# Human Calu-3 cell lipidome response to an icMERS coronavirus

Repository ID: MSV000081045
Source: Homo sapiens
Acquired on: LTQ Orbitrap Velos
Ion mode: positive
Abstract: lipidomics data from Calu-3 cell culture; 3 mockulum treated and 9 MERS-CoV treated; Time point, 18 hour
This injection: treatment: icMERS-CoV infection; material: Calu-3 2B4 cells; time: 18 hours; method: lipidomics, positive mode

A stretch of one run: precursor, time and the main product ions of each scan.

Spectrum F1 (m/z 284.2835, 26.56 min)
m/z (Th) | int
:-: | :-:
111.113 | 0.020
128.055 | 0.024
129.065 | 0.020
136.031 | 0.023
138.077 | 0.021
142.066 | 0.025
143.075 | 0.024
150.099 | 0.024
157.109 | 0.024
164.134 | 0.029
170.099 | 0.021
171.152 | 0.031
178.104 | 0.029
184.140 | 0.021
185.140 | 0.029
192.186 | 0.020
199.168 | 0.034
213.195 | 0.031
227.189 | 0.029
247.261 | 0.033
248.249 | 0.594
249.239 | 0.193
265.316 | 0.043
266.265 | 1.000
267.248 | 0.355

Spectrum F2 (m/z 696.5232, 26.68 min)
m/z (Th) | int
:-: | :-:
171.080 | 0.434
227.163 | 1.000
303.265 | 0.022
359.306 | 0.026
377.303 | 0.032
422.373 | 0.024
463.207 | 0.026
637.417 | 0.089
638.423 | 0.490
640.424 | 0.023
678.478 | 0.106
679.610 | 0.114

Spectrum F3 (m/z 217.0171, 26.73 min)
m/z (Th) | int
:-: | :-:
83.019 | 0.037
95.041 | 0.021
111.018 | 0.077
114.056 | 0.052
115.030 | 0.038
121.163 | 0.046
130.010 | 0.021
133.113 | 0.115
145.161 | 0.042
155.034 | 0.619
157.031 | 1.000
158.003 | 0.108
159.147 | 0.025
161.105 | 0.108
172.157 | 0.024
173.087 | 0.711
175.113 | 0.188
175.971 | 0.169
183.214 | 0.027
189.148 | 0.082
198.984 | 0.766

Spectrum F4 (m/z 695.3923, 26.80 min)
m/z (Th) | int
:-: | :-:
353.187 | 0.161
525.216 | 0.043
581.278 | 0.362
637.340 | 1.000
695.392 | 0.125

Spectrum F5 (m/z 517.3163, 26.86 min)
m/z (Th) | int
:-: | :-:
117.010 | 0.118
217.116 | 0.057
237.129 | 0.055
321.039 | 0.355
323.169 | 0.514
387.257 | 0.070
389.180 | 0.061
391.380 | 0.067
402.787 | 0.055
403.468 | 0.078
413.092 | 0.105
431.932 | 0.209
433.237 | 0.081
439.342 | 0.087
443.393 | 0.063
445.508 | 0.081
447.057 | 0.069
456.175 | 0.061
457.354 | 0.278
458.189 | 0.064
459.531 | 0.284
461.303 | 0.117
473.176 | 0.064
475.349 | 0.064
481.448 | 0.162
498.448 | 0.103
499.472 | 1.000
500.462 | 0.193

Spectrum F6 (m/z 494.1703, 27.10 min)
m/z (Th) | int
:-: | :-:
217.152 | 0.028
254.188 | 0.032
316.357 | 0.030
339.419 | 0.052
349.346 | 0.038
391.440 | 0.053
393.349 | 0.039
394.371 | 0.032
409.037 | 0.035
411.409 | 0.033
419.382 | 0.026
420.410 | 0.040
421.315 | 0.033
431.303 | 0.041
432.444 | 0.064
433.413 | 0.053
434.293 | 0.073
435.527 | 0.078
436.426 | 0.073
437.414 | 0.061
438.367 | 0.036
450.352 | 0.026
451.411 | 0.040
457.521 | 0.042
461.480 | 0.027
475.405 | 0.614
476.438 | 1.000
477.513 | 0.150

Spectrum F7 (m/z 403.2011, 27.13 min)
m/z (Th) | int
:-: | :-:
174.091 | 0.095
263.177 | 0.020
269.237 | 0.178
270.281 | 0.036
281.253 | 0.022
283.214 | 0.096
284.197 | 0.028
291.083 | 0.070
318.270 | 0.032
329.225 | 0.033
343.224 | 0.061
347.130 | 1.000
348.010 | 0.030
357.403 | 0.022
384.473 | 0.061
385.320 | 0.181
386.304 | 0.027

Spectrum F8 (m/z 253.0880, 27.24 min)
m/z (Th) | int
:-: | :-:
59.081 | 0.290
83.113 | 0.034
109.103 | 0.035
111.040 | 0.073
123.123 | 0.104
127.043 | 0.033
133.055 | 0.037
137.103 | 0.093
138.171 | 0.091
151.090 | 0.126
153.118 | 0.064
165.187 | 0.060
169.072 | 0.072
175.074 | 0.075
177.009 | 0.042
179.104 | 0.067
192.968 | 0.321
194.985 | 0.868
196.174 | 0.201
197.213 | 0.084
207.167 | 0.154
210.130 | 0.061
210.968 | 0.577
217.192 | 0.209
218.074 | 0.083
225.220 | 0.053
235.127 | 1.000
236.172 | 0.319

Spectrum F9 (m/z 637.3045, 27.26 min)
m/z (Th) | int
:-: | :-:
133.086 | 0.030
165.031 | 0.010
177.112 | 0.014
297.125 | 0.013
337.024 | 0.011
353.187 | 0.164
393.086 | 0.060
449.148 | 0.010
469.117 | 0.010
525.176 | 0.110
525.245 | 0.013
581.234 | 0.468
581.310 | 0.083
637.299 | 1.000

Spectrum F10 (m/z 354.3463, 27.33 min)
m/z (Th) | int
:-: | :-:
97.074 | 0.023
102.988 | 0.552
109.016 | 0.031
110.062 | 0.023
111.100 | 0.021
123.050 | 0.028
137.079 | 0.022
151.089 | 0.027
175.091 | 0.303
178.231 | 0.028
226.227 | 0.023
264.209 | 0.031
265.215 | 0.036
267.102 | 0.167
284.941 | 0.056
290.295 | 0.038
291.270 | 0.126
294.339 | 0.033
295.319 | 0.046
296.231 | 0.022
299.185 | 0.020
301.313 | 0.076
308.377 | 0.039
312.261 | 0.027
319.283 | 0.287
326.372 | 0.049
336.342 | 1.000
337.280 | 0.581

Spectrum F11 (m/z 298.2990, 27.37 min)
m/z (Th) | int
:-: | :-:
150.083 | 0.020
185.166 | 0.028
199.171 | 0.027
228.278 | 0.021
242.269 | 0.025
261.289 | 0.053
262.309 | 0.072
263.262 | 0.504
280.239 | 0.148
281.280 | 1.000

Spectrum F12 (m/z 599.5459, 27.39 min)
m/z (Th) | int
:-: | :-:
219.253 | 0.225
311.297 | 0.309
312.765 | 0.153
363.277 | 0.205
375.284 | 0.138
405.403 | 0.145
434.071 | 0.175
486.348 | 0.120
487.569 | 0.173
500.477 | 0.173
514.318 | 0.391
515.383 | 0.242
517.395 | 0.170
537.818 | 0.136
539.354 | 0.627
540.291 | 0.420
541.385 | 0.323
543.465 | 0.222
545.782 | 0.122
551.790 | 0.361
555.408 | 0.136
556.651 | 0.130
557.372 | 0.160
581.491 | 1.000
582.338 | 0.716
583.346 | 0.239
590.870 | 0.498
591.476 | 0.293

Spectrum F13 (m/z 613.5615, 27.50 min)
m/z (Th) | int
:-: | :-:
295.903 | 0.047
318.196 | 0.099
353.233 | 0.139
356.190 | 0.040
357.083 | 0.096
358.223 | 0.056
363.343 | 0.040
419.353 | 0.050
425.515 | 0.040
460.486 | 0.091
474.455 | 0.112
475.432 | 0.142
500.557 | 0.041
501.589 | 0.075
502.496 | 0.527
528.345 | 0.096
539.394 | 0.052
553.385 | 0.165
554.544 | 0.054
555.464 | 0.093
557.413 | 0.087
568.804 | 0.058
578.629 | 0.075
581.264 | 0.064
584.758 | 0.046
595.410 | 0.270
596.544 | 1.000
597.500 | 0.104

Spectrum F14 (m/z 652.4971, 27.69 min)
m/z (Th) | int
:-: | :-:
171.043 | 0.532
227.102 | 1.000
303.215 | 0.028
481.473 | 0.032
486.927 | 0.027
540.470 | 0.027
567.286 | 0.053
568.275 | 0.043
576.578 | 0.020
591.612 | 0.029
592.674 | 0.039
594.607 | 0.084
595.481 | 0.035
596.418 | 0.112
597.481 | 0.060
634.527 | 0.169
635.478 | 0.363

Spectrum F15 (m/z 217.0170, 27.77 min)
m/z (Th) | int
:-: | :-:
95.073 | 0.030
114.084 | 0.036
115.073 | 0.168
129.037 | 0.151
132.997 | 0.024
135.107 | 0.055
147.187 | 0.049
149.094 | 0.052
155.076 | 0.548
156.985 | 1.000
158.142 | 0.086
161.189 | 0.119
171.178 | 0.078
173.128 | 0.728
175.116 | 0.317
175.984 | 0.201
182.083 | 0.049
183.134 | 0.027
189.188 | 0.216
199.143 | 0.999
200.161 | 0.060

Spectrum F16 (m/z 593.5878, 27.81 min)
m/z (Th) | int
:-: | :-:
221.109 | 0.020
296.241 | 0.140
297.303 | 0.091
298.311 | 0.240
339.998 | 0.066
356.018 | 0.037
377.749 | 0.023
385.400 | 0.022
400.114 | 0.024
450.103 | 0.022
458.832 | 0.104
459.458 | 0.037
508.322 | 0.024
510.451 | 0.168
533.584 | 0.034
535.557 | 0.025
541.170 | 0.041
575.531 | 0.125
576.569 | 0.072
585.128 | 1.000
585.941 | 0.023
593.590 | 0.128

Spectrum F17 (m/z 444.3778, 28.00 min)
m/z (Th) | int
:-: | :-:
93.887 | 0.084
108.906 | 0.068
109.101 | 0.349
110.916 | 0.072
128.954 | 0.157
169.876 | 0.077
200.240 | 0.091
222.092 | 0.077
296.331 | 0.221
300.326 | 1.000
311.294 | 0.330
324.185 | 0.087
341.018 | 0.128
364.783 | 0.076
384.209 | 0.089
388.210 | 0.165
404.857 | 0.074
426.431 | 0.683

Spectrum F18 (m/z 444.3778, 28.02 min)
m/z (Th) | int
:-: | :-:
197.202 | 0.038
205.146 | 0.027
206.156 | 0.026
282.007 | 0.026
292.267 | 0.029
300.375 | 0.525
319.245 | 0.037
325.312 | 0.066
340.413 | 0.044
341.110 | 0.040
342.746 | 0.041
358.716 | 0.051
362.212 | 0.033
384.291 | 0.145
385.306 | 0.090
387.354 | 0.038
388.232 | 0.165
395.069 | 0.030
397.256 | 0.027
400.061 | 0.031
401.266 | 0.030
409.447 | 0.044
411.394 | 0.028
414.415 | 0.039
426.399 | 1.000
427.433 | 0.344
428.263 | 0.046
429.287 | 0.079

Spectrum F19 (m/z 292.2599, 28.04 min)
m/z (Th) | int
:-: | :-:
81.117 | 0.054
83.040 | 0.055
95.022 | 0.102
120.936 | 0.123
123.057 | 0.159
137.178 | 0.061
149.095 | 0.101
151.064 | 0.137
161.131 | 0.069
164.171 | 0.117
165.169 | 0.055
176.158 | 0.061
190.158 | 0.054
194.210 | 0.085
195.226 | 0.065
207.107 | 0.126
208.158 | 0.059
210.068 | 0.070
222.196 | 0.082
232.122 | 0.080
233.118 | 0.116
245.900 | 0.061
248.806 | 0.096
250.278 | 0.103
257.226 | 0.098
273.254 | 0.273
274.211 | 1.000
275.168 | 0.489

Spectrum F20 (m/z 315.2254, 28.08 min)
m/z (Th) | int
:-: | :-:
117.007 | 0.269
132.988 | 0.041
149.054 | 0.064
175.053 | 0.039
187.100 | 0.066
189.140 | 0.086
193.096 | 0.087
195.142 | 0.041
203.222 | 0.071
217.260 | 0.057
227.070 | 0.048
229.071 | 0.051
231.197 | 0.082
233.222 | 0.070
241.178 | 0.085
245.152 | 0.060
255.196 | 0.071
256.067 | 0.050
257.130 | 0.063
259.267 | 0.071
269.162 | 0.092
272.340 | 0.061
273.248 | 0.043
279.251 | 0.067
283.243 | 0.057
287.192 | 0.104
297.267 | 1.000
298.206 | 0.118

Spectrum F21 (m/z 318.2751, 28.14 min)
m/z (Th) | int
:-: | :-:
123.090 | 0.140
135.104 | 0.156
136.052 | 0.088
149.012 | 0.116
150.156 | 0.093
157.073 | 0.069
162.144 | 0.108
163.154 | 0.136
177.106 | 0.149
178.178 | 0.075
191.178 | 0.092
192.113 | 0.138
205.227 | 0.100
219.185 | 0.110
233.130 | 0.186
236.057 | 0.110
258.260 | 0.145
259.190 | 0.125
260.205 | 0.073
261.224 | 0.179
262.276 | 0.141
272.335 | 0.069
274.221 | 0.156
275.253 | 0.129
276.165 | 0.208
283.154 | 0.091
300.304 | 1.000
301.219 | 0.295

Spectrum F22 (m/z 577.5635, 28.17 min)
m/z (Th) | int
:-: | :-:
247.210 | 0.034
261.326 | 0.026
265.211 | 0.048
279.266 | 0.034
282.263 | 1.000
296.259 | 0.859
517.486 | 0.028
559.529 | 0.072
560.538 | 0.027

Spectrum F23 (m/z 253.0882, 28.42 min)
m/z (Th) | int
:-: | :-:
59.061 | 0.237
95.116 | 0.043
109.102 | 0.061
111.139 | 0.068
121.156 | 0.024
123.063 | 0.037
125.077 | 0.023
137.068 | 0.072
138.115 | 0.080
139.104 | 0.049
141.130 | 0.047
151.092 | 0.054
161.114 | 0.021
165.077 | 0.047
169.067 | 0.070
175.097 | 0.030
178.132 | 0.031
179.110 | 0.046
181.085 | 0.030
192.946 | 0.272
194.978 | 0.610
196.121 | 0.256
197.124 | 0.031
207.137 | 0.055
211.062 | 0.471
217.202 | 0.139
218.229 | 0.040
235.186 | 1.000

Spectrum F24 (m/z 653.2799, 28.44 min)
m/z (Th) | int
:-: | :-:
99.026 | 0.027
329.097 | 0.086
330.100 | 0.072
353.001 | 0.023
409.063 | 0.092
410.066 | 0.079
486.098 | 0.026
541.157 | 0.145
542.160 | 0.468
597.219 | 0.135
598.222 | 1.000

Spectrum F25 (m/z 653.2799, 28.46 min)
m/z (Th) | int
:-: | :-:
329.140 | 0.021
369.186 | 0.043
370.215 | 0.049
448.235 | 0.021
541.220 | 0.031
542.219 | 0.103
597.365 | 0.144
598.296 | 1.000
637.472 | 0.040

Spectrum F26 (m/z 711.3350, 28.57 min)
m/z (Th) | int
:-: | :-:
219.147 | 0.026
369.191 | 0.115
385.365 | 0.026
447.235 | 0.042
520.411 | 0.030
582.514 | 0.021
597.450 | 0.051
613.685 | 0.028
626.028 | 0.033
627.100 | 0.024
651.515 | 0.049
653.395 | 1.000
655.430 | 0.068
667.521 | 0.051
668.384 | 0.021
693.609 | 0.055
694.523 | 0.028

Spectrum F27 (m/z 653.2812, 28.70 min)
m/z (Th) | int
:-: | :-:
329.112 | 0.030
369.215 | 0.111
385.163 | 0.027
447.232 | 0.038
541.313 | 0.115
597.287 | 1.000

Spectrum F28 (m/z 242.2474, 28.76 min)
m/z (Th) | int
:-: | :-:
81.019 | 0.033
83.044 | 0.041
86.047 | 0.032
88.092 | 0.044
96.981 | 0.058
98.108 | 0.033
116.109 | 0.056
118.968 | 0.043
125.084 | 0.029
128.141 | 0.077
135.033 | 0.032
141.119 | 0.060
182.160 | 0.248
183.144 | 0.088
185.048 | 0.054
187.153 | 0.064
189.179 | 0.094
196.189 | 0.046
200.212 | 0.105
206.171 | 0.131
207.245 | 0.108
210.195 | 0.036
214.170 | 0.066
215.187 | 0.038
223.195 | 0.046
224.193 | 0.750
225.128 | 1.000
235.114 | 0.037

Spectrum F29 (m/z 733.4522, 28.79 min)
m/z (Th) | int
:-: | :-:
184.072 | 0.858
185.057 | 0.148
291.250 | 0.066
308.157 | 0.068
348.982 | 0.072
400.265 | 0.068
469.330 | 0.065
496.326 | 0.080
548.559 | 0.083
577.702 | 0.095
604.222 | 0.152
614.482 | 0.187
631.684 | 0.127
648.008 | 0.126
648.929 | 0.121
651.408 | 0.208
659.663 | 0.063
673.515 | 0.481
689.207 | 0.141
689.808 | 0.105
690.445 | 0.076
697.565 | 0.106
698.593 | 0.457
702.112 | 0.087
712.015 | 0.064
714.983 | 0.099
715.781 | 1.000
716.523 | 0.946

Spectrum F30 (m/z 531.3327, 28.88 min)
m/z (Th) | int
:-: | :-:
216.930 | 0.038
250.137 | 0.104
337.188 | 0.065
343.219 | 0.038
419.503 | 0.046
427.286 | 0.051
429.469 | 0.049
431.426 | 0.052
443.479 | 0.072
446.102 | 0.076
447.070 | 0.046
449.196 | 0.073
455.429 | 0.083
471.253 | 0.120
472.420 | 0.046
473.417 | 0.248
475.312 | 0.074
485.590 | 0.067
487.329 | 0.085
495.332 | 0.110
496.353 | 0.049
497.673 | 0.039
501.495 | 0.085
503.361 | 0.091
513.376 | 1.000
514.466 | 0.120
522.340 | 0.048
522.980 | 0.066

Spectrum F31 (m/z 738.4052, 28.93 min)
m/z (Th) | int
:-: | :-:
213.112 | 0.056
530.347 | 0.034
532.427 | 0.046
548.327 | 1.000
549.331 | 0.124
720.571 | 0.057

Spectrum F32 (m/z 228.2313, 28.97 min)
m/z (Th) | int
:-: | :-:
82.967 | 0.081
88.095 | 0.404
95.090 | 0.036
97.117 | 0.072
102.100 | 0.580
112.125 | 0.057
114.125 | 0.104
116.125 | 0.075
128.048 | 0.583
130.168 | 0.077
131.074 | 0.035
140.084 | 0.049
148.168 | 0.048
153.102 | 0.136
154.013 | 0.048
163.197 | 0.064
165.987 | 0.073
168.137 | 0.381
170.116 | 0.216
175.120 | 0.136
182.162 | 0.125
184.182 | 0.155
186.082 | 0.244
187.077 | 0.078
192.162 | 0.414
198.112 | 0.043
200.242 | 0.170
211.222 | 1.000

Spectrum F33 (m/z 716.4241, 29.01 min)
m/z (Th) | int
:-: | :-:
150.916 | 0.036
179.130 | 0.053
184.007 | 0.034
191.076 | 0.120
207.057 | 0.505
270.315 | 0.049
285.170 | 0.046
410.184 | 1.000
454.192 | 0.025
466.285 | 0.040
508.347 | 0.076
548.073 | 0.373
604.326 | 0.136
631.538 | 0.030
656.652 | 0.022
657.508 | 0.029
658.621 | 0.033
659.460 | 0.026
660.458 | 0.230
698.759 | 0.114
699.579 | 0.088

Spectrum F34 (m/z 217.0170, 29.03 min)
m/z (Th) | int
:-: | :-:
111.150 | 0.104
114.143 | 0.090
115.074 | 0.048
121.157 | 0.037
123.124 | 0.034
129.039 | 0.042
130.025 | 0.036
133.126 | 0.059
142.987 | 0.025
147.109 | 0.053
148.175 | 0.025
155.099 | 0.463
157.042 | 1.000
158.185 | 0.106
160.026 | 0.044
161.151 | 0.088
173.099 | 0.734
175.177 | 0.096
176.059 | 0.224
194.023 | 0.031
198.193 | 0.066
199.094 | 0.620
200.157 | 0.103

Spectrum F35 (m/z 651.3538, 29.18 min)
m/z (Th) | int
:-: | :-:
128.953 | 0.022
165.031 | 0.133
241.062 | 0.059
253.096 | 0.024
297.124 | 0.094
353.187 | 1.000
539.231 | 0.223
595.294 | 0.999
651.356 | 0.898

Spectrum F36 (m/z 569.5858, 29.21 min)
m/z (Th) | int
:-: | :-:
120.106 | 0.025
134.092 | 0.022
160.046 | 0.029
164.921 | 0.054
168.895 | 0.025
180.107 | 0.023
206.977 | 0.028
235.128 | 0.027
284.294 | 0.607
285.298 | 1.000
286.301 | 0.463
305.734 | 0.021
363.934 | 0.025
415.399 | 0.026
519.673 | 0.028
531.970 | 0.026

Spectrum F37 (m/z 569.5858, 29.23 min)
m/z (Th) | int
:-: | :-:
284.348 | 0.529
285.315 | 1.000
286.292 | 0.552

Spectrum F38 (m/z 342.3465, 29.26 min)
m/z (Th) | int
:-: | :-:
282.315 | 0.855
298.310 | 0.026
300.325 | 0.058
312.327 | 0.022
324.325 | 1.000

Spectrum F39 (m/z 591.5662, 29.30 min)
m/z (Th) | int
:-: | :-:
270.329 | 0.030
291.128 | 0.031
306.264 | 0.464
307.323 | 1.000
308.257 | 0.690
309.190 | 0.032
415.385 | 0.042
465.452 | 0.037
470.912 | 0.028
473.310 | 0.028
503.532 | 0.058
506.194 | 0.056
507.173 | 0.046
510.344 | 0.034
517.470 | 0.029
528.664 | 0.034
529.638 | 0.059
531.405 | 0.166
533.382 | 0.083
534.222 | 0.053
545.428 | 0.038
546.594 | 0.046
548.252 | 0.031
555.631 | 0.079
559.502 | 0.031
573.546 | 0.489
574.592 | 0.313
575.475 | 0.038

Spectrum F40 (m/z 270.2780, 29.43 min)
m/z (Th) | int
:-: | :-:
71.047 | 0.537
85.056 | 0.518
95.053 | 0.048
102.091 | 0.082
109.123 | 0.049
111.103 | 0.042
116.073 | 0.045
127.151 | 0.057
129.078 | 0.055
136.964 | 0.102
138.072 | 0.048
149.135 | 0.031
150.137 | 0.053
164.169 | 0.042
169.038 | 0.036
186.174 | 0.057
188.065 | 0.042
206.982 | 0.194
210.168 | 0.276
211.173 | 0.154
217.146 | 0.170
226.285 | 0.076
228.122 | 0.053
229.019 | 0.053
233.227 | 0.033
234.266 | 0.317
235.271 | 0.524
252.143 | 1.000

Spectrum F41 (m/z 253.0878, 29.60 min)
m/z (Th) | int
:-: | :-:
59.058 | 0.255
97.071 | 0.043
99.100 | 0.052
109.094 | 0.050
110.867 | 0.034
113.056 | 0.029
123.113 | 0.057
137.067 | 0.034
138.083 | 0.082
139.036 | 0.048
151.103 | 0.107
156.110 | 0.028
156.994 | 0.029
165.146 | 0.036
169.052 | 0.130
175.045 | 0.052
177.063 | 0.048
181.070 | 0.040
192.972 | 0.387
194.970 | 0.601
196.133 | 0.271
207.172 | 0.077
210.927 | 0.679
217.171 | 0.194
218.274 | 0.058
234.290 | 0.046
235.116 | 1.000
236.241 | 0.219

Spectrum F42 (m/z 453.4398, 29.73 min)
m/z (Th) | int
:-: | :-:
95.085 | 0.097
97.101 | 0.037
121.101 | 0.070
123.117 | 0.046
128.953 | 0.060
135.117 | 0.041
138.128 | 0.051
139.111 | 0.031
149.132 | 0.031
153.128 | 0.035
156.139 | 0.032
166.123 | 0.031
217.018 | 0.029
259.065 | 0.042
268.300 | 0.036
308.331 | 0.032
335.330 | 0.038
345.314 | 0.055
350.869 | 0.032
363.325 | 0.174
368.882 | 0.029
381.335 | 0.059
392.424 | 0.080
399.348 | 0.062
418.406 | 0.031
435.430 | 1.000
436.414 | 0.365
453.435 | 0.585

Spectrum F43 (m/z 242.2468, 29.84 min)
m/z (Th) | int
:-: | :-:
88.071 | 0.081
102.083 | 0.067
112.064 | 0.060
113.151 | 0.069
116.033 | 0.098
128.105 | 0.060
141.181 | 0.091
168.189 | 0.062
169.052 | 0.108
170.072 | 0.081
178.218 | 0.048
182.121 | 0.132
183.166 | 0.169
184.144 | 0.054
187.203 | 0.093
188.199 | 0.189
196.098 | 0.060
197.247 | 0.089
198.136 | 0.082
200.151 | 0.224
206.172 | 0.073
207.218 | 0.124
208.174 | 0.070
209.193 | 0.051
214.131 | 0.069
224.103 | 1.000
225.129 | 0.997
226.083 | 0.060

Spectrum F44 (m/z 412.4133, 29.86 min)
m/z (Th) | int
:-: | :-:
151.069 | 0.039
217.042 | 0.117
218.076 | 0.056
243.213 | 0.042
244.298 | 0.053
249.200 | 0.072
281.217 | 0.041
291.340 | 0.056
300.365 | 0.039
301.170 | 0.282
313.063 | 0.046
323.249 | 0.043
327.197 | 0.061
328.056 | 0.090
329.086 | 0.056
330.238 | 0.041
338.396 | 0.049
352.340 | 0.126
353.184 | 0.050
354.307 | 0.090
355.222 | 0.088
356.300 | 0.103
357.237 | 0.081
366.286 | 0.058
377.289 | 0.069
394.346 | 0.966
395.326 | 1.000
396.197 | 0.041

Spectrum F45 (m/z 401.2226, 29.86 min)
m/z (Th) | int
:-: | :-:
289.098 | 0.105
311.294 | 0.018
345.161 | 0.651
401.223 | 1.000

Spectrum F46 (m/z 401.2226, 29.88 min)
m/z (Th) | int
:-: | :-:
300.353 | 0.036
301.149 | 0.022
311.321 | 0.033
345.160 | 1.000
346.187 | 0.085
365.412 | 0.022
382.384 | 0.044
383.335 | 0.133

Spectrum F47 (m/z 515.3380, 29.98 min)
m/z (Th) | int
:-: | :-:
128.953 | 0.027
347.140 | 0.044
385.192 | 0.025
403.203 | 0.207
441.255 | 0.342
459.265 | 1.000
497.317 | 0.029

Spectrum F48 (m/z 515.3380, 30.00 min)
m/z (Th) | int
:-: | :-:
427.355 | 0.025
430.074 | 0.020
441.374 | 0.206
459.276 | 1.000
497.340 | 0.210
498.545 | 0.022

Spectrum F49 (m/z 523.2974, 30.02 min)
m/z (Th) | int
:-: | :-:
115.005 | 0.033
116.965 | 0.209
193.040 | 0.128
207.065 | 0.020
221.085 | 0.161
247.152 | 0.026
297.182 | 0.039
309.187 | 0.083
325.168 | 0.565
401.206 | 1.000
445.261 | 0.032
463.271 | 0.020
505.376 | 0.070

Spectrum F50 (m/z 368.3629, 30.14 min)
m/z (Th) | int
:-: | :-:
308.258 | 0.034
319.390 | 0.068
322.330 | 0.021
323.370 | 0.048
326.370 | 0.020
327.253 | 0.028
332.328 | 0.035
337.352 | 0.022
340.396 | 1.000
350.346 | 0.308
351.359 | 0.071

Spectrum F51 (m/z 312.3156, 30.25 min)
m/z (Th) | int
:-: | :-:
95.071 | 0.029
97.054 | 0.028
109.128 | 0.028
111.065 | 0.028
124.090 | 0.025
125.112 | 0.025
143.090 | 0.025
149.123 | 0.028
150.107 | 0.034
164.132 | 0.029
171.123 | 0.028
178.166 | 0.027
184.137 | 0.029
185.170 | 0.031
192.148 | 0.028
199.209 | 0.042
212.178 | 0.024
213.182 | 0.050
227.193 | 0.053
241.236 | 0.042
242.194 | 0.025
255.306 | 0.043
256.254 | 0.027
275.279 | 0.049
276.284 | 0.569
277.274 | 0.440
294.302 | 1.000
295.284 | 0.792
